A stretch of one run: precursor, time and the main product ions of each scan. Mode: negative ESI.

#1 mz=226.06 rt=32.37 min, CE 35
tall (> 25 %): 180.03. medium (5–25 %): 178.85,185.12,197.97. short (≤ 5 %): 96.78,138.34,166.21,199.03,208.02.

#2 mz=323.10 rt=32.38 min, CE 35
tall (> 25 %): 112.98,160.94,233.09,277.02,305.19. medium (5–25 %): 100.97,130.95,142.96,179.03,202.99,221.13,235.09,263.03,293.13.

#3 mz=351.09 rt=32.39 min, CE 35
tall (> 25 %): 305.11. short (≤ 5 %): 178.99,323.19,333.24.

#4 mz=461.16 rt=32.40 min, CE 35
tall (> 25 %): 221.03,299.22. medium (5–25 %): 136.88,149.03,161.01,179.10,209.10,239.05,298.27,370.21,415.23,425.24,442.16,443.36.

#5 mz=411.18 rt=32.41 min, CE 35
tall (> 25 %): 365.24. short (≤ 5 %): 323.06,393.17.

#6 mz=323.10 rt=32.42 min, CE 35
tall (> 25 %): 100.97,112.91,160.94,233.09,277.16,305.16. medium (5–25 %): 118.98,142.97,179.02,202.98,221.02,235.15,263.05,293.27.

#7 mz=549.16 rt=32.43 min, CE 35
tall (> 25 %): 503.25. short (≤ 5 %): 361.32,369.20,386.22,387.28,452.72,475.06,489.20,505.30,518.98.

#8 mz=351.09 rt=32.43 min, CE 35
tall (> 25 %): 305.08. short (≤ 5 %): 143.16,179.01,275.13,323.24.

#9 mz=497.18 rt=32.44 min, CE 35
tall (> 25 %): 335.24,407.28. medium (5–25 %): 173.05,317.08,377.28,425.12,437.09,451.30,453.40,461.23,479.11. short (≤ 5 %): 334.18,394.64,422.54.

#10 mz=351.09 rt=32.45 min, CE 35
tall (> 25 %): 178.94,191.07. medium (5–25 %): 135.03,307.20. short (≤ 5 %): 173.04.

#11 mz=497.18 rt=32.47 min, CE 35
tall (> 25 %): 335.19. medium (5–25 %): 173.04,317.12,407.18,437.30,453.36,461.17,479.05. short (≤ 5 %): 244.93,275.01,287.01,323.07,435.21,436.34.

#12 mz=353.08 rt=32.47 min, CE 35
tall (> 25 %): 178.96,191.01. medium (5–25 %): 134.98,307.13. short (≤ 5 %): 172.94.

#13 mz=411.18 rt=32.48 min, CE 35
tall (> 25 %): 365.20. short (≤ 5 %): 393.01.

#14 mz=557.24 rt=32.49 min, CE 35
tall (> 25 %): 467.11,511.31. medium (5–25 %): 376.85,395.33,396.04,422.24,436.92,441.31,442.45,461.40,483.08,485.02,497.28,539.40.

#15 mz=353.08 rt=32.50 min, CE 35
tall (> 25 %): 179.05,191.02. medium (5–25 %): 134.98. short (≤ 5 %): 173.08,307.28.

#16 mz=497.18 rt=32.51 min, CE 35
tall (> 25 %): 335.20. medium (5–25 %): 173.02,317.16,407.07,437.25,451.19,461.30,479.24. short (≤ 5 %): 333.38,337.23,356.07,436.59,453.05.

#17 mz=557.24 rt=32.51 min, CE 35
tall (> 25 %): 511.28. medium (5–25 %): 213.11,333.19,395.28,442.30,449.35,467.21,512.39,513.25,526.97,539.23. short (≤ 5 %): 338.21,377.44,471.26.

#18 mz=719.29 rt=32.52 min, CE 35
tall (> 25 %): 539.23,589.11,673.43. medium (5–25 %): 358.04,495.11,497.14,541.67,556.40,557.58,567.50,573.17,675.91,689.20,701.01.

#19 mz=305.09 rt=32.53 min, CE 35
tall (> 25 %): 143.03,215.07,241.17,287.16. medium (5–25 %): 112.95,125.02,131.00,160.94,178.98,197.00,233.09,245.05,261.21,275.04.

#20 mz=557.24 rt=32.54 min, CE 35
tall (> 25 %): 511.28. medium (5–25 %): 335.20,395.34,437.06,442.14,449.03,460.70,467.29,496.85. short (≤ 5 %): 340.27,377.38,435.37,498.42,539.62.

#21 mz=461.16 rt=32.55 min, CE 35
tall (> 25 %): 221.14,299.09. medium (5–25 %): 160.91,178.98,370.34,371.20,401.22,416.40,417.34,442.78. short (≤ 5 %): 143.01,281.22,341.20,415.17.

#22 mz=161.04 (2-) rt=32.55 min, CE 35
tall (> 25 %): 97.05,100.97,112.97,130.88,132.95,142.93. medium (5–25 %): 58.97,70.83,72.99,82.89,85.11,88.98,99.07,117.16.

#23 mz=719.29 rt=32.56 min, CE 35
tall (> 25 %): 557.21,673.52,701.17. medium (5–25 %): 347.15,441.30,539.18,541.11,599.21,628.56,629.26,658.44,671.51,675.01,683.35.

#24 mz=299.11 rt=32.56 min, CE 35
tall (> 25 %): 112.93,118.94,130.99,137.01,142.92,161.03,178.91,202.93,209.12,239.14,253.06. medium (5–25 %): 89.04,255.22,281.23.

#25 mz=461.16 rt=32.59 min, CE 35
tall (> 25 %): 220.98,299.21. medium (5–25 %): 143.03,160.87,179.02,262.52,281.08,298.15,415.12,417.16,443.28. short (≤ 5 %): 370.35,371.22,416.10.

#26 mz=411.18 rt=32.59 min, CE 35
tall (> 25 %): 365.25,366.29. medium (5–25 %): 292.08,321.93. short (≤ 5 %): 231.90,352.03,394.24.

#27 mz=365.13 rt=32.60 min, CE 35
tall (> 25 %): 215.13,237.11,245.16,303.26. medium (5–25 %): 201.10,203.06,225.20,275.17,285.17,293.29,321.06,347.08. short (≤ 5 %): 171.09,305.09.

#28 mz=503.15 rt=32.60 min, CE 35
tall (> 25 %): 179.11,323.19,341.28,383.21,413.28,485.27. medium (5–25 %): 161.01,178.36,203.10,220.96,262.82,443.45,459.28,480.90.

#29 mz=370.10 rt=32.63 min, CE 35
tall (> 25 %): 324.16. medium (5–25 %): 323.21.

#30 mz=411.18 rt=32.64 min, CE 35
tall (> 25 %): 365.22,366.19. medium (5–25 %): 291.93,321.97. short (≤ 5 %): 352.04.

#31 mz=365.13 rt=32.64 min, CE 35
tall (> 25 %): 215.12,237.14,245.08,303.24. medium (5–25 %): 201.14,203.16,225.13,285.19,305.13,347.10. short (≤ 5 %): 142.00,171.12,183.03,227.00.

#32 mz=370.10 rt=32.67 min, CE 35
tall (> 25 %): 324.10. medium (5–25 %): 323.07.

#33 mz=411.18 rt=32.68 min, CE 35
tall (> 25 %): 365.23,366.17. medium (5–25 %): 321.78. short (≤ 5 %): 231.89,292.03,352.00.

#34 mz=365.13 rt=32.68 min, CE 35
tall (> 25 %): 215.06,245.12,303.25. medium (5–25 %): 201.03,203.16,225.16,237.11,285.12,347.22. short (≤ 5 %): 171.13,183.13,227.09,275.21,321.21.

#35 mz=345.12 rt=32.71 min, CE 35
tall (> 25 %): 299.13.

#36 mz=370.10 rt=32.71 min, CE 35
tall (> 25 %): 323.22,324.11.

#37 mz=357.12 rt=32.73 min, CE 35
tall (> 25 %): 339.15. medium (5–25 %): 177.08,195.06. short (≤ 5 %): 311.21,340.13.

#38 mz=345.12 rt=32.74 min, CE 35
tall (> 25 %): 299.10.

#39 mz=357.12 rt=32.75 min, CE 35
tall (> 25 %): 339.20. medium (5–25 %): 177.06,195.06. short (≤ 5 %): 311.12,340.23.

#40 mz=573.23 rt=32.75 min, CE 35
tall (> 25 %): 527.25. medium (5–25 %): 483.37. short (≤ 5 %): 411.11,529.26,555.42.

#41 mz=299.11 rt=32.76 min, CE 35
tall (> 25 %): 88.92,100.88,113.00,118.92,142.94,161.01,178.95,239.14,253.06. medium (5–25 %): 130.97,136.93,149.03,208.88,280.97.

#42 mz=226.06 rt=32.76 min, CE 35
tall (> 25 %): 179.22,180.14,182.11,198.12,208.06. medium (5–25 %): 164.10. short (≤ 5 %): 125.81,129.17,130.25,196.06,226.19.

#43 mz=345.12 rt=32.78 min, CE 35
tall (> 25 %): 299.11.

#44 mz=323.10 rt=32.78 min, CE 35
tall (> 25 %): 160.91,233.04,305.11. medium (5–25 %): 100.95,112.96,119.03,125.02,142.95,178.93,203.10,221.10,235.21,277.05,293.14.

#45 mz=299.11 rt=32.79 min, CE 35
tall (> 25 %): 88.93,100.92,112.90,118.89,130.93,142.97,161.00,178.96,253.23. medium (5–25 %): 113.95,149.00,203.04,239.17,281.05.

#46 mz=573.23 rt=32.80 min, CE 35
tall (> 25 %): 527.35. short (≤ 5 %): 249.17,393.21,411.08,483.24,555.24,564.41.

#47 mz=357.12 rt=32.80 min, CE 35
tall (> 25 %): 339.16. medium (5–25 %): 177.10,195.05. short (≤ 5 %): 311.26,340.26.

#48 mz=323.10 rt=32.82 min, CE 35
tall (> 25 %): 112.93,142.91,160.94,233.01,305.09. medium (5–25 %): 100.97,167.05,178.98,203.13,221.03,235.17,262.95,277.08,293.18.

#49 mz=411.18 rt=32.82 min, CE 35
tall (> 25 %): 365.30.

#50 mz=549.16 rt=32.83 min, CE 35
tall (> 25 %): 503.29. medium (5–25 %): 368.98,387.23. short (≤ 5 %): 311.08,440.34,453.16,459.41,505.25,531.41.

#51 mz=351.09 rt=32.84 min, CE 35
tall (> 25 %): 305.13. short (≤ 5 %): 178.92,323.11,333.07.

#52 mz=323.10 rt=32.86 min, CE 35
tall (> 25 %): 160.96,233.07,305.17. medium (5–25 %): 100.96,112.97,130.94,143.00,179.03,203.16,221.01,235.06,263.13,277.18,293.23.

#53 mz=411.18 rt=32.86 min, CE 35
tall (> 25 %): 365.28.

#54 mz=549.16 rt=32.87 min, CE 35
tall (> 25 %): 503.27. medium (5–25 %): 429.14,486.15,501.43,531.41. short (≤ 5 %): 367.40,369.31,411.45,414.99,421.79,459.20,468.27,505.08,519.36.

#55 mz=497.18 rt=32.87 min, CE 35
tall (> 25 %): 335.13,461.22. medium (5–25 %): 173.08,317.19,407.06,437.21,451.23,479.14. short (≤ 5 %): 337.14,345.13,376.54,377.22,424.81,453.26.

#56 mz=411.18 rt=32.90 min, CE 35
tall (> 25 %): 365.19.

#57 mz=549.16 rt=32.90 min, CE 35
tall (> 25 %): 503.32. medium (5–25 %): 369.24,513.27. short (≤ 5 %): 311.14,331.10,347.16,387.11,459.48,468.38,471.21,487.73,489.63,512.45,531.25.

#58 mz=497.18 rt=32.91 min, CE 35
tall (> 25 %): 335.24,461.27. medium (5–25 %): 173.09,317.10,407.10,437.25,450.93,453.27,479.07. short (≤ 5 %): 377.06.

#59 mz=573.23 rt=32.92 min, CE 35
tall (> 25 %): 528.26. medium (5–25 %): 394.06,412.30,454.06,484.08,514.46,556.30,564.96. short (≤ 5 %): 411.20,516.64,538.21,544.31,551.43,552.21.

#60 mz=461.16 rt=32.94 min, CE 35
tall (> 25 %): 178.95,221.03,299.08. medium (5–25 %): 143.02,160.98,262.77,370.39,371.19,381.19,415.08,417.20,430.22,442.24,443.13.

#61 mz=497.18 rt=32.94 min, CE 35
tall (> 25 %): 335.21,461.32. medium (5–25 %): 173.07,317.21,377.37,406.98,417.25,437.23,450.91,479.16. short (≤ 5 %): 316.49,319.01,389.32,407.60.

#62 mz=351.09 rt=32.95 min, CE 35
tall (> 25 %): 305.07. short (≤ 5 %): 143.09,178.95,307.24,323.02,333.08.

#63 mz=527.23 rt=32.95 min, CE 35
tall (> 25 %): 365.24,509.24. medium (5–25 %): 178.84,183.07,221.13,245.22,303.29,347.27,483.44. short (≤ 5 %): 161.02,227.12,257.16,427.36,436.62.

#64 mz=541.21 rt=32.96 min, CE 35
tall (> 25 %): 379.29. medium (5–25 %): 317.00,361.28,421.12,451.24,481.24,497.33,503.28,523.30. short (≤ 5 %): 363.23,376.31,479.10,505.27,511.39.

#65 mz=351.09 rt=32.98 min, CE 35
tall (> 25 %): 305.16. short (≤ 5 %): 178.87,323.11.

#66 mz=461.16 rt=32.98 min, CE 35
tall (> 25 %): 179.04,221.04,299.17. medium (5–25 %): 161.05,262.79,281.15,298.27,370.34,371.31,415.07,415.92,417.05,442.25,443.32.

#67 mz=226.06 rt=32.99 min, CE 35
tall (> 25 %): 180.07,182.09. medium (5–25 %): 163.99,170.09,179.09,208.07. short (≤ 5 %): 75.07,126.14,138.08,166.11,182.99,197.01,211.16.

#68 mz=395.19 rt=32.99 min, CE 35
tall (> 25 %): 299.22,335.22,349.09,351.04,377.25. medium (5–25 %): 160.98,215.03,233.14,275.15,292.76,305.12,322.50,331.09,386.39.

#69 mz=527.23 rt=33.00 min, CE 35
tall (> 25 %): 303.11,365.28,509.37. medium (5–25 %): 178.94,183.18,237.14,285.19,347.01,394.02,437.23,467.28,481.29,483.26,497.65.

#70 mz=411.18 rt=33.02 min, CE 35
tall (> 25 %): 365.21,366.23. medium (5–25 %): 321.94. short (≤ 5 %): 232.00,292.01,352.09.

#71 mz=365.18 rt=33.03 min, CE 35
tall (> 25 %): 142.95,161.00,179.02,203.14,347.15. medium (5–25 %): 112.98,119.01,215.06,245.18,262.95,275.12,305.15,321.10,323.19.

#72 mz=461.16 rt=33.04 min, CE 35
tall (> 25 %): 221.07,299.11. medium (5–25 %): 161.04,179.06,263.12,281.08,341.03,371.17,399.07,400.25,415.15,416.37,417.03,443.26.

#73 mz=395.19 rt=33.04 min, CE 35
tall (> 25 %): 233.09,299.09,349.11,351.09,377.21. medium (5–25 %): 161.03,215.18,224.93,269.14,305.29,323.24,330.57,333.40,335.08.

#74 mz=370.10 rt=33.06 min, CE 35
tall (> 25 %): 323.09,324.11. short (≤ 5 %): 169.12,262.13,295.28,352.21.

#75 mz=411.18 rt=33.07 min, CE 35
tall (> 25 %): 365.21,366.31. short (≤ 5 %): 231.92,291.98,322.03.

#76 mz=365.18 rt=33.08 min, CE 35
tall (> 25 %): 160.96,178.94,203.15,347.20. medium (5–25 %): 112.91,118.94,124.98,143.03,245.08,262.89,303.30,305.11,320.98,335.24.

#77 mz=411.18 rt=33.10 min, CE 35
tall (> 25 %): 365.26,366.23. medium (5–25 %): 321.87. short (≤ 5 %): 292.13,352.10.

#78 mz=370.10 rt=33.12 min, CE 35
tall (> 25 %): 323.15,324.13. short (≤ 5 %): 169.09,262.09.

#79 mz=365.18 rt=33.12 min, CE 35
tall (> 25 %): 142.99,160.96,178.95,203.18,245.13,347.22. medium (5–25 %): 112.96,118.91,262.99,274.78,305.13,319.16,321.00,323.37.

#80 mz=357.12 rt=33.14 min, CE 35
tall (> 25 %): 339.16. short (≤ 5 %): 177.09,195.03,311.23,340.33.

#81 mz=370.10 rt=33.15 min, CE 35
tall (> 25 %): 324.09. medium (5–25 %): 323.19. short (≤ 5 %): 262.09.

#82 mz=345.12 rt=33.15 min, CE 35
tall (> 25 %): 299.16.

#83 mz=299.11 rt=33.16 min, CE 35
tall (> 25 %): 88.93,100.93,113.00,118.98,142.96,160.99,178.91,253.14. medium (5–25 %): 86.92,130.81,149.03,208.98,239.10. short (≤ 5 %): 255.24.

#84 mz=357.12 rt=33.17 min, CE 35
tall (> 25 %): 339.16. medium (5–25 %): 340.20. short (≤ 5 %): 177.02,195.06,311.22.

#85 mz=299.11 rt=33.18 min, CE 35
tall (> 25 %): 88.99,100.93,113.00,118.91,142.99,160.97,178.95,253.13. medium (5–25 %): 124.97,130.97,149.00,209.19,238.95. short (≤ 5 %): 255.21.

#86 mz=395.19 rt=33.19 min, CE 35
tall (> 25 %): 349.25. medium (5–25 %): 173.02,233.14,275.22,299.21,305.12,323.30,330.94,333.79,351.17,377.30. short (≤ 5 %): 156.82,161.10,211.22.

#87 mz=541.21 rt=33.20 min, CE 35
tall (> 25 %): 379.28. medium (5–25 %): 199.12,217.18,361.22,451.29,481.38,523.01. short (≤ 5 %): 421.25,463.43,497.20,503.11,521.23.

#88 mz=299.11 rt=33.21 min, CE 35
tall (> 25 %): 88.97,101.00,112.90,118.97,143.04,160.98,178.96. medium (5–25 %): 86.94,124.93,130.89,148.99,239.04,253.18. short (≤ 5 %): 106.71.

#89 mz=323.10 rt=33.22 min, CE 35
tall (> 25 %): 112.97,160.98,233.13,277.09,292.18,293.26,305.16. medium (5–25 %): 100.98,142.96,178.92,203.09,221.01,235.05,275.08.

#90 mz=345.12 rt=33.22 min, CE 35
tall (> 25 %): 299.18.

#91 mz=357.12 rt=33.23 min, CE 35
tall (> 25 %): 339.14. medium (5–25 %): 176.96. short (≤ 5 %): 195.00,311.17,340.15.

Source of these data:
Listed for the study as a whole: food metagenome, blank sample
Acquired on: LTQ-FT (Thermo Fisher Scientific)
Sample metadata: organism: food metagenome; food: Honey
Study: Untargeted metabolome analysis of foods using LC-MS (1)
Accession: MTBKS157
